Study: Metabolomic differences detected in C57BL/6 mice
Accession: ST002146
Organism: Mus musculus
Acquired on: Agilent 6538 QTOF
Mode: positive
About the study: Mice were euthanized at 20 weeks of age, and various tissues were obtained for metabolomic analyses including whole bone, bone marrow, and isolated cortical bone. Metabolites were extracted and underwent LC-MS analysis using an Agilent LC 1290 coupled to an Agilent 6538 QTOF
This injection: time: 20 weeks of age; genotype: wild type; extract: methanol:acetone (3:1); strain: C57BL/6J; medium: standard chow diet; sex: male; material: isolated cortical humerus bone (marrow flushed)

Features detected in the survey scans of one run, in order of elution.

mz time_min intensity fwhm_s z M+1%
557.299 8.79 7.2e3 8 3 96
555.650 8.79 3.1e3 7 - -
245.095 8.79 1.5e3 25 - -
186.893 8.79 1.1e3 15 - -
305.154 8.81 2.1e3 10 - -
381.291 8.81 1.2e3 27 - -
217.103 8.86 4.3e3 8 - -
413.261 8.86 1.9e3 105 - -
186.898 8.86 1.2e3 31 - -
137.962 8.88 5.4e3 113 - -
437.183 8.88 1.2e3 16 - -
265.881 8.90 1.0e3 26 - -
161.101 8.93 1.5e3 41 - -
218.874 8.93 1.2e3 7 - -
135.102 8.93 1.0e3 19 - -
571.976 8.95 7.4e3 7 3 64
353.263 8.95 1.3e3 18 - -
278.892 8.95 1.2e3 8 - -
570.322 8.97 3.3e3 7 3 63
111.940 8.99 4.8e3 69 - -
137.102 8.99 4.7e3 11 - -
128.948 8.99 2.7e3 11 - -
116.970 8.99 1.8e3 7 - -
292.869 8.99 1.7e3 34 - -
133.072 8.99 1.1e3 35 - -
172.856 9.02 1.9e3 27 - -
285.271 9.02 1.3e3 10 - -
213.886 9.04 1.9e3 29 - -
218.869 9.04 1.1e3 8 - -
139.104 9.06 2.5e3 25 - -
200.852 9.08 1.4e3 91 - -
301.134 9.08 1.3e3 42 - -
282.902 9.08 1.1e3 19 - -
172.089 9.08 1.1e3 31 - -
584.999 9.11 1.9e3 8 - -
152.901 9.11 1.2e3 7 - -
586.649 9.13 7.3e3 8 3 70
126.089 9.13 1.8e3 114 - -
587.652 9.13 1.3e3 7 - -
243.936 9.15 1.6e3 59 - -
193.923 9.15 1.2e3 14 - -
231.900 9.18 3.4e3 11 - -
134.891 9.18 1.5e3 10 - -
236.851 9.20 1.2e3 25 - -
117.957 9.22 1.7e3 15 - -
334.847 9.22 1.1e3 10 - -
194.932 9.24 1.9e3 30 - -
184.070 9.24 1.4e3 7 - -
242.905 9.24 1.2e3 26 - -
258.107 9.27 4.1e3 12 1 21
280.084 9.27 3.3e3 14 - -
334.841 9.27 1.2e3 8 - -
601.329 9.29 4.7e3 10 3 103
599.676 9.29 3.4e3 10 - -
456.740 9.29 1.6e3 11 - -
600.008 9.29 1.4e3 8 - -
167.152 9.29 1.3e3 30 - -
456.993 9.29 1.2e3 11 - -
174.874 9.29 1.2e3 56 - -
152.901 9.31 1.6e3 16 - -
128.960 9.33 2.8e3 25 - -
158.946 9.33 1.8e3 26 - -
217.097 9.36 3.7e3 52 1 17
305.154 9.36 1.7e3 12 - -
161.106 9.36 1.6e3 11 - -
139.100 9.38 2.8e3 16 - -
132.899 9.38 2.0e3 33 - -
214.141 9.38 1.4e3 11 - -
232.886 9.38 1.3e3 33 - -
240.839 9.40 1.4e3 7 - -
144.923 9.40 1.4e3 18 - -
616.001 9.45 4.5e3 7 3 57
134.887 9.45 1.4e3 11 - -
298.869 9.45 1.4e3 29 - -
437.183 9.45 1.3e3 23 - -
614.345 9.47 1.5e3 7 - -
172.861 9.52 1.9e3 22 - -
630.675 9.58 3.4e3 7 - -
204.884 9.58 3.2e3 16 - -
102.123 9.58 2.8e3 10 - -
140.915 9.58 2.2e3 79 - -
226.948 9.61 2.6e3 233 - -
631.348 9.61 2.1e3 10 - -
172.856 9.61 1.6e3 25 - -
479.005 9.61 1.5e3 8 - -
197.891 9.61 1.4e3 18 - -
158.959 9.63 1.4e3 14 - -
629.025 9.63 1.4e3 7 - -
107.070 9.63 1.1e3 11 - -
144.923 9.67 1.7e3 23 - -
132.063 9.70 1.7e3 19 - -
173.076 9.72 1.2e3 12 - -
489.759 9.74 1.9e3 8 - -
126.961 9.77 3.7e3 38 - -
645.354 9.77 2.9e3 7 3 80
305.148 9.77 2.0e3 40 - -
285.271 9.77 1.6e3 15 - -
123.962 9.79 4.2e3 19 - -
128.948 9.79 2.8e3 12 - -
175.915 9.79 1.8e3 11 - -
